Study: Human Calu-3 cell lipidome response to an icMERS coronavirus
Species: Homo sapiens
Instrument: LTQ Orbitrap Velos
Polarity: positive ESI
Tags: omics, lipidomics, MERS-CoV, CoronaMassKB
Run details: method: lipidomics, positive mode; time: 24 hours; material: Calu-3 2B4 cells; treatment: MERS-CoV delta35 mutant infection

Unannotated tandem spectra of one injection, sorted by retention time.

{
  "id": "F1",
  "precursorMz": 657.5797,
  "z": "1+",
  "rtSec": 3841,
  "mass": [313.2535,657.5787,387.2903,201.1644,215.1800,295.2427,331.2640,173.1329,187.1488,389.3056,159.1174,229.1958,131.0859,145.1016],
  "relInt": [100,72,30,20,19,19,11,8,8,7,7,6,6,6]
}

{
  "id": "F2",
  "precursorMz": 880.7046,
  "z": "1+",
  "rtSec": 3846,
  "mass": [184.0735,185.0771,186.0779,124.9999],
  "relInt": [100,19,6,3]
}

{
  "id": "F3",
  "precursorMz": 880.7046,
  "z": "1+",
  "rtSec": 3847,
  "mass": [183.9982,821.6973,184.9478,820.6654,739.7216,798.6674,862.7180,185.9475,837.7316,822.8060,593.5420,639.4938,697.6210,871.4393],
  "relInt": [100,24,24,14,8,8,8,6,4,4,3,3,3,3]
}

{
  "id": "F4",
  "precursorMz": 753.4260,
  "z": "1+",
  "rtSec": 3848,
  "mass": [379.3483,361.3901,736.2547,339.9872],
  "relInt": [100,36,23,21]
}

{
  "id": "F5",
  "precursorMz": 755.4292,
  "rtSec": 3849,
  "mass": [379.4167,381.4423,380.4460,361.4252,738.4848,342.0158,737.6613,340.0156,341.0527,695.6326,696.6346,656.7401,614.7910,736.4465],
  "relInt": [100,71,50,41,33,21,19,15,12,10,9,7,5,5]
}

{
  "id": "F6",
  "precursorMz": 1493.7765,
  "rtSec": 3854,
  "mass": [921.6455,603.7904,873.2253,891.6886,895.4493,1434.1083,871.6635,1476.1669,1197.9608,719.7321,893.8557,877.6732,1293.7025,870.9584],
  "relInt": [100,82,81,62,49,43,42,36,34,33,31,29,26,25]
}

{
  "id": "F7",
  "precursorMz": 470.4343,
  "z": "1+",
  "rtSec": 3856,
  "mass": [329.2127,452.5101,453.4924,440.6588],
  "relInt": [100,96,75,75]
}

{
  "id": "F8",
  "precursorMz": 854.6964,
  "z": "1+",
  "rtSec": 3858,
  "mass": [184.0089,713.7644,794.7629,185.0127,795.7468,712.8046,711.7130,836.8144],
  "relInt": [100,44,6,6,6,6,3,2]
}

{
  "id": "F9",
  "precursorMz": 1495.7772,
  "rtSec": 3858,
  "mass": [897.6661,873.5172,1349.9304,868.4031,1450.2844,923.8048,879.4714,1478.4797,1227.7928,847.4547,691.9188,599.7284,1477.6385,793.7131],
  "relInt": [100,42,41,39,37,36,35,34,33,32,30,26,26,26]
}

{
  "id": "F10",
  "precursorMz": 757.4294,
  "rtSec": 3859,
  "mass": [740.6905,739.8231,697.6024,738.7455,342.1066,712.8229,672.7768,383.4261,675.5908,748.6246,184.1592,701.0862,573.6329,688.0149],
  "relInt": [100,79,75,67,49,28,27,26,24,23,22,20,18,17]
}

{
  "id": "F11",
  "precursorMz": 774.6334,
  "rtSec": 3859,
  "mass": [183.9841,633.6777,731.5872,756.7277,755.7482,184.9052,632.9791],
  "relInt": [100,31,5,4,3,2,2]
}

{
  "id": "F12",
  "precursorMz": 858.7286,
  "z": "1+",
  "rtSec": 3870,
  "mass": [815.7343,840.7156,184.0127,474.5234,717.7877,799.7502,659.7484,480.0878,798.8168,841.6872,673.8186,385.3869,496.4537,735.7464],
  "relInt": [100,51,25,22,17,11,10,10,9,8,8,7,7,6]
}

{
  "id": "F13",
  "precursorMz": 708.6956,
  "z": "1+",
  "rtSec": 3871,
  "mass": [690.7724,650.7589,691.6768,663.6089,582.4572,581.5195,667.3933,648.7571,690.0603,649.7925,563.7493,580.6212,673.0692,342.2907],
  "relInt": [100,75,74,62,57,52,23,19,18,17,16,15,14,14]
}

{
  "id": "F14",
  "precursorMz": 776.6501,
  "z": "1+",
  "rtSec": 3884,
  "mass": [184.0007,635.7570,392.3294,591.6503,758.7987,385.2968,185.0165,577.6006,733.6504,652.7107,390.4056,757.9399],
  "relInt": [100,12,10,9,7,4,4,4,3,2,2,2]
}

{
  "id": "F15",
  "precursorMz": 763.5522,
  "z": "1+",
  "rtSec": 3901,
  "mass": [184.0735,185.0771,100.1120,186.0779,622.6218,608.3950,124.9998,552.3318,101.1154,146.9826],
  "relInt": [100,28,21,13,10,3,3,3,2,2]
}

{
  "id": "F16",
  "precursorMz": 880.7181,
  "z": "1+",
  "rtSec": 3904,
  "mass": [880.7231,184.0738,185.0775,125.0002],
  "relInt": [100,18,1,1]
}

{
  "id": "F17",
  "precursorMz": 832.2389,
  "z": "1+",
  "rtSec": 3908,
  "mass": [355.0706,221.0849,281.0518,299.0622,149.0452,184.0737,415.0378,341.0184,285.0103,359.0292,225.0433,239.0956,400.9852,266.9995],
  "relInt": [100,44,41,32,28,26,24,23,19,18,16,14,12,8]
}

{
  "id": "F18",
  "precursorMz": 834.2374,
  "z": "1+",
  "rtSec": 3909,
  "mass": [355.0704,221.0847,357.0681,281.0516,356.0710,149.0451,299.0621,285.0101,184.0735,225.0434,341.0180,239.0954,164.0086,359.0288],
  "relInt": [100,66,66,52,52,47,44,29,26,24,24,23,22,20]
}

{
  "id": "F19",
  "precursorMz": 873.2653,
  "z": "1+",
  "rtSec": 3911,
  "mass": [813.7259,599.6212,854.8467,855.7693,687.7692,814.7118,184.0922,812.8429,829.8263,492.5300,185.1047,856.7592,788.7797,274.8979],
  "relInt": [100,58,55,46,40,38,34,24,18,14,10,10,10,9]
}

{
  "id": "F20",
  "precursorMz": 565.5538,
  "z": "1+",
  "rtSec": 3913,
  "mass": [309.2711,297.2495,291.2485,253.2156,169.0586,183.0869,239.1474,197.1635,281.2380,155.0598,547.5886,141.0311,127.0238,113.0220],
  "relInt": [100,56,48,39,29,28,25,24,20,20,18,18,17,15]
}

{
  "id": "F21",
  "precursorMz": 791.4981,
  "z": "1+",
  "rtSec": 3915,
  "mass": [435.4403,417.4603,606.6029,321.9478,649.7266,183.9725,650.7087,605.6368,774.5131,773.7196,667.6688,772.7004,731.6362,730.6638],
  "relInt": [100,61,44,24,23,19,13,11,11,10,9,9,7,7]
}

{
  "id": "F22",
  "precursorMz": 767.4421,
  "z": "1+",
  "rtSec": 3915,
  "mass": [393.4049,375.3900,707.5737,749.8312,708.7195,339.9958,647.7081,750.5741,669.6420,184.0348,748.6812,642.7117,620.7182,668.6841],
  "relInt": [100,44,39,25,24,23,17,15,13,12,11,9,9,9]
}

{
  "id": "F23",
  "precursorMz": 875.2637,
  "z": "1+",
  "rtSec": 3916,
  "mass": [815.6402,816.6704,601.5897,689.7363,856.7555,857.8013,690.7608,751.7020,831.6870,600.6552,691.6560,832.7418,733.5765,621.2834],
  "relInt": [100,47,27,14,13,13,12,6,4,4,3,3,3,3]
}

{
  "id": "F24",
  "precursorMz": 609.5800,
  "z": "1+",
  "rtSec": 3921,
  "mass": [591.6656,590.7565,268.2774,313.2722,339.2745,367.3290,269.2627,573.5934,286.2744,341.3339,340.3713,285.2055,592.5487],
  "relInt": [100,53,23,16,10,9,6,5,5,4,4,3,2]
}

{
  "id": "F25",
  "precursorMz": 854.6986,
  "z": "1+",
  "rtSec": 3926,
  "mass": [184.0504,795.7723,794.7681,713.7808,836.8886,836.0350,673.8466,674.8214,811.8244,671.7963,796.7935],
  "relInt": [100,39,29,19,6,5,4,4,3,3,2]
}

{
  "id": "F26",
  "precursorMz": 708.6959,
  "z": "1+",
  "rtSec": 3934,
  "mass": [632.6813,650.6525,690.7131,693.4587,691.6719,663.5234,653.4619,581.4550,652.5969,566.6440,690.0148,648.6251,411.4427,651.6537],
  "relInt": [100,80,60,52,35,22,17,16,11,10,10,8,8,7]
}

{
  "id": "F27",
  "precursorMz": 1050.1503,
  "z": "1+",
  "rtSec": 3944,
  "mass": [525.5803,526.5834,524.5774,527.5868,268.3005,296.3319,297.3352,269.3038],
  "relInt": [100,57,49,5,3,3,2,2]
}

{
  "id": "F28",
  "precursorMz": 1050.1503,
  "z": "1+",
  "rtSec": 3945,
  "mass": [525.6570,524.8456,526.5202],
  "relInt": [100,58,47]
}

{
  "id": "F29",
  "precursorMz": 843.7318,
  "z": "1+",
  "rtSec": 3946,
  "mass": [184.0105,825.8337,719.7459,681.7737,783.9028,184.9914],
  "relInt": [100,25,5,3,3,2]
}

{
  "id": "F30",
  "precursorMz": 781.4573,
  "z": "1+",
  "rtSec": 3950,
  "mass": [407.4167,389.4251,340.0193,764.5046,408.4459,723.5862,763.7908,390.4434],
  "relInt": [100,48,21,10,6,5,4,3]
}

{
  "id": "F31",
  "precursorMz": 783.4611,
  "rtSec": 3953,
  "mass": [723.6031,407.4583,409.4816,408.4951,724.5864,389.4631,391.4835,766.5411,340.0959,599.6301,765.8184,342.0357,600.6492,765.0262],
  "relInt": [100,78,65,63,57,37,33,23,20,18,15,14,12,10]
}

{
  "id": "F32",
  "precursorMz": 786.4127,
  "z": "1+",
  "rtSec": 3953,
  "mass": [184.0735,395.3522,786.4156,339.2902,367.3227,392.2929,448.3564,423.3838,294.3166],
  "relInt": [100,23,17,12,4,4,2,2,2]
}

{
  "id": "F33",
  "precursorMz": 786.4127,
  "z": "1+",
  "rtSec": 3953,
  "mass": [786.4165,392.3422,448.4080,183.9976,768.7602,395.3879,420.3680,339.3333,474.4114,767.8467,364.2659,645.7245,726.7555,390.3907],
  "relInt": [100,54,28,25,18,18,11,8,6,6,5,4,4,3]
}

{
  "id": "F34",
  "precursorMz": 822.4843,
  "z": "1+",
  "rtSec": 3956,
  "mass": [763.6326,183.9784,779.6771,804.8155,762.8787,681.6791,698.7728,805.7932,521.5900,803.9113,549.5492,639.7206,778.8227,523.5410],
  "relInt": [100,89,52,26,16,10,8,8,8,7,6,6,5,4]
}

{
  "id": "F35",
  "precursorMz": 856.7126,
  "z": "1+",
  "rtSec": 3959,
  "mass": [184.0145,715.7509,838.8521,184.9902,592.5613,796.7722],
  "relInt": [100,10,4,3,3,2]
}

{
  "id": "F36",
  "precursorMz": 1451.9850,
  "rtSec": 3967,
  "mass": [876.5872,850.5529,849.5886,875.5817,877.5792,602.6227,576.6003,575.6052,601.6224,851.5386,848.6420,878.5995,603.6166,847.5552],
  "relInt": [100,89,75,74,40,35,34,31,30,24,18,16,12,11]
}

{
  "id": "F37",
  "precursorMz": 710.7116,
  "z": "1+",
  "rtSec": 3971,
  "mass": [493.4865,521.5072,693.6762,411.3558,692.7790,465.4432,652.7053,439.3930,549.6168,423.4911,325.2773,437.4122,283.1956,311.2978],
  "relInt": [100,99,83,80,77,76,59,58,47,44,41,29,24,23]
}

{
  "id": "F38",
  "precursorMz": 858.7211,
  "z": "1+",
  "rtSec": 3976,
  "mass": [184.0066,184.9864,840.8495,186.0446,815.7042,840.0249,799.6957,593.5851,798.8215],
  "relInt": [100,22,10,7,5,3,3,2,2]
}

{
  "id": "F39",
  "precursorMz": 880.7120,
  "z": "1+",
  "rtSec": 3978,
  "mass": [820.7401,821.7027,183.9680,819.7325,739.7471,697.7181,696.7252,862.9039],
  "relInt": [100,57,28,8,5,3,3,2]
}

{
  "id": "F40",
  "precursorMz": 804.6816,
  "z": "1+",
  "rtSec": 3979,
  "mass": [184.0006,605.6367,663.7140,184.9770,786.8426],
  "relInt": [100,15,6,6,4]
}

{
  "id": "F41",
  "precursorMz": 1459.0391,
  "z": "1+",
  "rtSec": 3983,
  "mass": [885.5193,871.4908,853.5657,857.5554,867.4967,897.6305,879.6532,858.6331,1440.7069,884.6019,883.6018,899.6516,881.4365,601.5471],
  "relInt": [100,72,53,42,39,34,28,28,23,19,18,17,17,16]
}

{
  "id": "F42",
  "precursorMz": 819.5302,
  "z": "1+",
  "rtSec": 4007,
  "mass": [463.4821,695.6931,673.7194,445.4914,321.9336,183.9917,801.9021,634.6636,800.8666,759.7638,802.6051,760.7065,184.9555,678.7377],
  "relInt": [100,77,62,60,21,21,19,9,9,8,7,5,4,4]
}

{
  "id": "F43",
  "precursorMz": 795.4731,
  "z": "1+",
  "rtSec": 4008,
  "mass": [421.4465,403.4326,735.6667,648.7344,670.8330,183.9935,736.6924,340.0540,777.7737,778.5875,776.8613,649.7219,671.7717,739.6549],
  "relInt": [100,58,50,39,34,28,23,20,18,14,13,12,9,6]
}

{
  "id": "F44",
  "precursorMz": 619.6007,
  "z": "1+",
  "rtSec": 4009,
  "mass": [363.3551,345.3427,601.6177,391.4002,297.2299,373.3831,135.0103,368.3900,233.1729,149.0139,600.6191,247.2817,165.0609,163.0610],
  "relInt": [100,53,21,15,9,8,7,7,7,7,6,6,6,6]
}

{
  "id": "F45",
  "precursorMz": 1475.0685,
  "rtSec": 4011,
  "mass": [900.5436,899.5571,871.5294,872.5426,854.4796,882.5447,881.5513,853.4799,873.5841,874.5093,576.5894,876.5970,875.5750,898.6398],
  "relInt": [100,92,90,87,64,58,55,52,22,22,13,12,12,11]
}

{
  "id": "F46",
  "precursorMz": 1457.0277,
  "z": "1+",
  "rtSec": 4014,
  "mass": [601.5259,880.5881,852.5648,604.6306,1438.6329,851.4215,602.6322,879.5223,881.6219,853.6992,850.3615,607.6909,1439.5125,1396.9606],
  "relInt": [100,84,77,72,67,58,57,57,52,52,51,36,33,30]
}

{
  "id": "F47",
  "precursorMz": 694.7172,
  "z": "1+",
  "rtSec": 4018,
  "mass": [676.6298,636.8597,677.6512,662.9051,339.3944,636.2585,631.7236,634.5927,337.3156,658.7730,311.3722,338.3971,309.3745,438.4302],
  "relInt": [100,93,26,19,10,10,9,9,8,8,7,7,7,6]
}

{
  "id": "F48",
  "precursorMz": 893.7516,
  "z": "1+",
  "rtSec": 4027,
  "mass": [184.0737,283.2634,297.2812,185.0771,311.2958,146.9820,639.1447,524.5762,269.2477,637.4783,124.9996,284.2657,95.0858,111.1163],
  "relInt": [100,25,11,11,10,10,9,8,8,5,3,3,3,3]
}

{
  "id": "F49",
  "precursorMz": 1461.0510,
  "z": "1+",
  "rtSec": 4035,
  "mass": [868.5935,1401.2704,872.6436,1443.2991,886.6200,871.5845,867.4790,857.5579,854.6849,902.6028,882.7015,852.5637,1187.8920,878.8408],
  "relInt": [100,94,91,83,73,60,50,42,41,32,30,29,28,28]
}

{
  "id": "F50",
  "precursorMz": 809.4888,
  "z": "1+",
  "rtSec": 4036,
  "mass": [435.5118,417.4627,340.0182,792.5269,434.8873,749.5406,791.8937,750.5906,684.8575],
  "relInt": [100,58,18,9,6,6,6,3,2]
}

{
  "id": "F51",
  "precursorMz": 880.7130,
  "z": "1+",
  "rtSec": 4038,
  "mass": [820.7662,821.7630,183.9958,819.7456,837.8010,605.6389,862.9038,604.6696,696.7994,697.7960,739.8223,674.8736],
  "relInt": [100,62,41,8,5,4,4,3,3,3,3,2]
}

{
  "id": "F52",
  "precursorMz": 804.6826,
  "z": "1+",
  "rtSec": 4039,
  "mass": [184.0193,605.6654,786.9559,184.9591,745.6777,663.6724,785.9431,619.7641,744.7513,523.7119],
  "relInt": [100,24,6,4,4,4,3,3,2,2]
}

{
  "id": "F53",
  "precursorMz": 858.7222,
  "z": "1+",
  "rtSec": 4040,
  "mass": [184.0735,185.0771,125.0000,186.0779],
  "relInt": [100,19,7,7]
}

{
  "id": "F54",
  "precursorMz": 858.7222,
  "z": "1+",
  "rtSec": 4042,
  "mass": [184.0121,717.7958,185.0086,840.9171,186.0249,839.9948,798.8475,601.8356,841.8670,463.4974,409.3952,815.8529,799.7689,594.6337],
  "relInt": [100,65,23,12,7,5,5,4,3,3,3,3,3,2]
}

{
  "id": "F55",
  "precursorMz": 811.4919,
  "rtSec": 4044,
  "mass": [435.4826,436.5132,437.4990,418.5023,419.5049,793.6837,794.6294,340.0552,751.6458,342.0938,752.7420,341.1457,792.8867,627.6575],
  "relInt": [100,98,81,49,41,24,23,20,20,16,12,9,8,6]
}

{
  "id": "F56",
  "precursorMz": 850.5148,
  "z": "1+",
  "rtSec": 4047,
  "mass": [791.6736,183.9791,807.6871,576.5831,577.6401,832.8420,790.8090,551.5540,493.4998,667.7469,768.6178,831.9073,749.5312,833.7595],
  "relInt": [100,11,10,9,9,8,6,5,4,4,3,3,3,3]
}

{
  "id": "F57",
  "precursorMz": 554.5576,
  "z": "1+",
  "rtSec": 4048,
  "mass": [535.6959,297.3560,296.3656,536.6803,298.3498],
  "relInt": [100,40,29,28,5]
}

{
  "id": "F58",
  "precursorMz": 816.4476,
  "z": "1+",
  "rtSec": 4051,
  "mass": [184.0734,281.1725,125.0001,109.1011,566.8004,296.7973,554.1641,684.0225,637.5479,629.6533,175.0619,101.1231,96.0761,163.1955],
  "relInt": [100,13,7,4,3,3,3,3,3,3,3,3,3,3]
}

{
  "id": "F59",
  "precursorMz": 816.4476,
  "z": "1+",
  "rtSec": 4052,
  "mass": [184.0303,798.8823,757.4785,797.9475,675.8321,799.8310,559.6122,281.2381,691.7797,477.5228,773.3804,185.0759,560.5995,631.7280],
  "relInt": [100,37,36,34,25,22,6,5,5,5,5,4,4,4]
}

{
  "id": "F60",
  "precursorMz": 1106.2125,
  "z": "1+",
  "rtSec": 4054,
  "mass": [553.6121,552.6094,554.6149,296.3319,555.6165,297.3350,535.6020],
  "relInt": [100,59,46,6,5,4,2]
}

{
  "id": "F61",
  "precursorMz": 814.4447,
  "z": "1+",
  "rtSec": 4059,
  "mass": [184.0735,339.2900,423.3839,493.4255,207.9983,814.4434,95.0854,467.4102,395.3523,109.1012,476.3869,185.0776,121.1013,203.1795],
  "relInt": [100,27,12,7,7,7,5,5,5,4,4,3,3,3]
}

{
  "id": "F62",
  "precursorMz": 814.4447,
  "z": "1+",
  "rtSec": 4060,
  "mass": [476.4137,493.4266,797.7097,796.7437,392.2801,183.9724,795.7935,625.5685,467.4238,423.3990,629.6198,339.2753,755.5906,420.3184],
  "relInt": [100,65,63,44,42,33,32,23,19,18,16,16,16,15]
}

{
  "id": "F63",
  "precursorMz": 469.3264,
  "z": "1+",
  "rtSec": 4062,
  "mass": [329.2032,451.4439,452.5358,409.3448,450.4355,433.4545,411.3348,397.3406,342.9432,330.1675,413.3938,427.4129,410.4154,408.5012],
  "relInt": [100,91,29,28,24,16,14,13,13,8,8,8,7,7]
}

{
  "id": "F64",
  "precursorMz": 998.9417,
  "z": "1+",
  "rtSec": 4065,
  "mass": [184.0733,659.5581,660.5577,561.5748,746.5050,562.5806,631.5333,145.0429,191.1436,206.9847,857.9626,644.6275,504.3319,540.2311],
  "relInt": [100,42,33,20,14,12,11,9,9,9,9,8,8,8]
}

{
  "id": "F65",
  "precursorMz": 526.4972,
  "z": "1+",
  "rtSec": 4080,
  "mass": [507.6796,509.5041],
  "relInt": [100,48]
}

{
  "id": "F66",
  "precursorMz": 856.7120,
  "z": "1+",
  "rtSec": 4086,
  "mass": [183.9859,581.6228,580.6401,838.9326,554.5337,555.6179,796.7529,537.5616,837.9366,579.7037,592.6562,839.9021],
  "relInt": [100,10,8,4,4,4,3,3,3,3,3,2]
}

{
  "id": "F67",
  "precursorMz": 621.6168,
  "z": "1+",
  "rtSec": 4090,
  "mass": [603.6555,365.4276,347.4189,297.2950,239.1967,309.3051,197.1407,592.8804,169.1829,602.7497,183.0919,407.4710,225.2762,155.0494],
  "relInt": [100,98,89,67,61,58,42,40,40,40,39,38,35,35]
}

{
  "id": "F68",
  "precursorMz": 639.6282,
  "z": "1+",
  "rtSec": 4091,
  "mass": [201.0426,621.5829,173.0238,622.6326,313.2816,593.7474,583.4371,311.3239,581.4824,603.6013,145.0253,219.0856,158.0237,356.2769],
  "relInt": [100,94,27,25,12,10,10,10,9,9,8,7,7,7]
}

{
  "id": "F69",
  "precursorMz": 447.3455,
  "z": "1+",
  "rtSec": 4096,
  "mass": [289.1302,141.0654,307.2299,85.0561,99.0597,148.9551,429.4076,288.0553,83.0594],
  "relInt": [100,95,44,29,25,14,5,4,2]
}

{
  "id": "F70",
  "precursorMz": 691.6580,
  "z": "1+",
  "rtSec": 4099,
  "mass": [673.6966,339.2752,265.1840,674.6768,199.0634,633.6868,631.6287,283.2443,351.3948],
  "relInt": [100,36,4,3,3,3,3,2,2]
}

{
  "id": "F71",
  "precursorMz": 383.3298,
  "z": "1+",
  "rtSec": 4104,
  "mass": [365.3458,327.1135,157.0932,323.3108,163.1461,247.2709,253.1806,311.3187,201.1672,301.3041,80.9992,325.0850,366.3483,257.1914],
  "relInt": [100,43,18,15,10,10,8,8,8,7,6,6,6,6]
}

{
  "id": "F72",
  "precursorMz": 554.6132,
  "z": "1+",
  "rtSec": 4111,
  "mass": [535.8295,297.4789,296.5116],
  "relInt": [100,32,26]
}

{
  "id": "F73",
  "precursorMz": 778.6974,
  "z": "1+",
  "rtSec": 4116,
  "mass": [743.6075,507.4799,521.5021,535.4982,761.7396,760.8848,392.3078,549.5281,533.4796,519.4589,481.4968,505.4934,493.4604,387.3357],
  "relInt": [100,43,32,29,26,22,15,10,10,8,8,8,8,7]
}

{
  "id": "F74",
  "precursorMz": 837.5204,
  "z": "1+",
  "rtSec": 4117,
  "mass": [463.5532,340.0404,820.6899],
  "relInt": [100,16,6]
}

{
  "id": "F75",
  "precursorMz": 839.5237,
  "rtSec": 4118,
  "mass": [463.4850,465.5388,464.4993,445.5406,446.5403,780.7662,792.6810,821.9326,762.6756,822.7847,340.0995,779.6763,564.7098,342.0114],
  "relInt": [100,81,49,42,36,29,26,19,18,16,14,14,14,10]
}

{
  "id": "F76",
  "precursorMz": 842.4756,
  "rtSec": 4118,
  "mass": [825.8259,521.5508,495.5319,597.5920,625.6152,569.5676,313.2686,825.1562,571.6008,575.6113,807.7469,543.4880,392.3503,287.2355],
  "relInt": [100,87,55,44,34,25,12,12,9,9,8,7,7,7]
}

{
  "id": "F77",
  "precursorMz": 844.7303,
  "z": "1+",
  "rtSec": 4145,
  "mass": [184.0736,547.4727,573.4886,844.7399,599.5038,548.4762,545.4576,574.4916,95.0855,109.1012,121.1014,185.0772,135.1171,549.4881],
  "relInt": [100,14,12,8,7,6,6,6,6,5,4,4,4,4]
}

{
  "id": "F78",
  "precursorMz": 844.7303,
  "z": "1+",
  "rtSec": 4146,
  "mass": [827.7874,573.5380,547.5228,599.5634,545.5200,549.5590,575.5516,809.7502,601.5750,521.5175,603.6060,571.5753,183.9824,827.0554],
  "relInt": [100,71,49,41,35,18,18,18,16,16,15,9,9,8]
}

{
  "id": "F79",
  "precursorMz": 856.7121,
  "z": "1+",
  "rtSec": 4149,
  "mass": [184.0135,535.5737,839.8331,509.5520,611.6017,597.6741,839.0591,796.7775,571.5588,583.6344,523.5580,797.7899,313.3569,837.9378],
  "relInt": [100,91,74,25,23,18,16,10,8,8,8,7,7,7]
}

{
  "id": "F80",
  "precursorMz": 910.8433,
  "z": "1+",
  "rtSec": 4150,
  "mass": [184.0735,185.0773,186.0784,125.0000,283.0198,850.8755],
  "relInt": [100,11,3,3,3,3]
}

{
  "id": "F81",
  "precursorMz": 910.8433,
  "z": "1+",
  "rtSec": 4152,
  "mass": [893.0568,893.8981,635.7084,850.8503,852.9378,634.8087,479.5859,507.6938,863.7703,851.8242,847.6306,825.7967,891.9647,611.7042],
  "relInt": [100,89,66,47,47,43,38,30,28,24,21,21,19,19]
}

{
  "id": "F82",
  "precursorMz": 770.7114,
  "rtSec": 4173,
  "mass": [525.5707,524.6059,496.5466,497.5400,553.6202,523.6093,495.5795,552.6113,711.7095,551.6198,752.9288,751.9820,184.0182,727.5103],
  "relInt": [100,91,76,71,33,27,25,24,6,6,4,4,3,3]
}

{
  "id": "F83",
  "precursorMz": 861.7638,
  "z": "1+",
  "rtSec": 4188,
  "mass": [184.0735,185.0771,186.0779,125.0000,95.0855,109.1013,313.2537,287.2351,104.1067,187.0819],
  "relInt": [100,29,17,5,4,3,2,2,2,2]
}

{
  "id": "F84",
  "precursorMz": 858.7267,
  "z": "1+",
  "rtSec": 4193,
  "mass": [183.9960,537.5606,841.8248,549.5396,561.5167,585.5554,603.6133,841.0342,563.5678,589.5823,599.5927,559.5001,587.6078,573.5522],
  "relInt": [100,65,49,26,18,15,13,13,12,11,10,10,10,10]
}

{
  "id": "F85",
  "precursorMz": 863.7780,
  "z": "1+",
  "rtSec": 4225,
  "mass": [846.8839,551.5895,533.6204,569.6622,313.3876,845.9504,589.6762,590.7401,845.1039,607.7471,591.7393,564.5916,563.6871,552.6538],
  "relInt": [100,98,67,66,64,60,55,50,50,42,36,36,34,32]
}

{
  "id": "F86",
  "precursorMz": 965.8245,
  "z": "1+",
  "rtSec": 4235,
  "mass": [947.9930,880.9350,683.4838,618.6570,619.6177,948.8668,620.7108,889.2319,947.0817,685.4463,711.4556,905.5550,906.9279,907.9199],
  "relInt": [100,74,65,61,55,51,33,33,27,23,22,21,17,17]
}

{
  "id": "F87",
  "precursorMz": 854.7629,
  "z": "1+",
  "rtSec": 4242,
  "mass": [598.5917,599.5852,572.5942,597.5979,600.5897,573.5944,571.5571,574.5804,601.6039,575.6022,626.6453,576.6194,796.7200,570.6146],
  "relInt": [100,64,47,38,35,33,25,22,21,17,12,10,8,8]
}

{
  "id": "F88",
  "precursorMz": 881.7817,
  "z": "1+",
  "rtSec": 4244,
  "mass": [598.6010,624.6223,600.5843,599.5889,597.6237,625.5908,623.6294,626.5965,601.5856,822.7349,627.6074,576.5968,602.5843,578.6125],
  "relInt": [100,85,60,56,45,41,32,26,21,12,10,9,8,6]
}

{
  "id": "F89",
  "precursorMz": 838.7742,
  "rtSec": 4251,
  "mass": [565.5108,564.5072,538.4930,579.5270,539.4950,578.5222,563.5024,552.5075,553.5097,551.4977,593.5428,550.4892,592.5359,537.4843],
  "relInt": [100,80,42,41,40,29,25,24,22,20,14,13,12,12]
}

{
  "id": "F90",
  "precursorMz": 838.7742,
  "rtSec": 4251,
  "mass": [565.5784,564.6106,538.5830,539.5540,579.6039,553.5908,578.6008,552.5994,551.5815,563.6115,593.6267,537.6100,821.8168,550.5798],
  "relInt": [100,87,43,42,40,36,33,31,25,24,20,19,18,14]
}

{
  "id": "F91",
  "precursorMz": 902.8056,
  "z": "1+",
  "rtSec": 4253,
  "mass": [885.8373,603.5884,602.5965,629.6216,628.6266,578.5834,579.5715,884.8881,867.8372,577.6096,601.5922,604.6125,605.6194,627.6006],
  "relInt": [100,42,37,32,30,29,25,20,19,16,16,13,12,7]
}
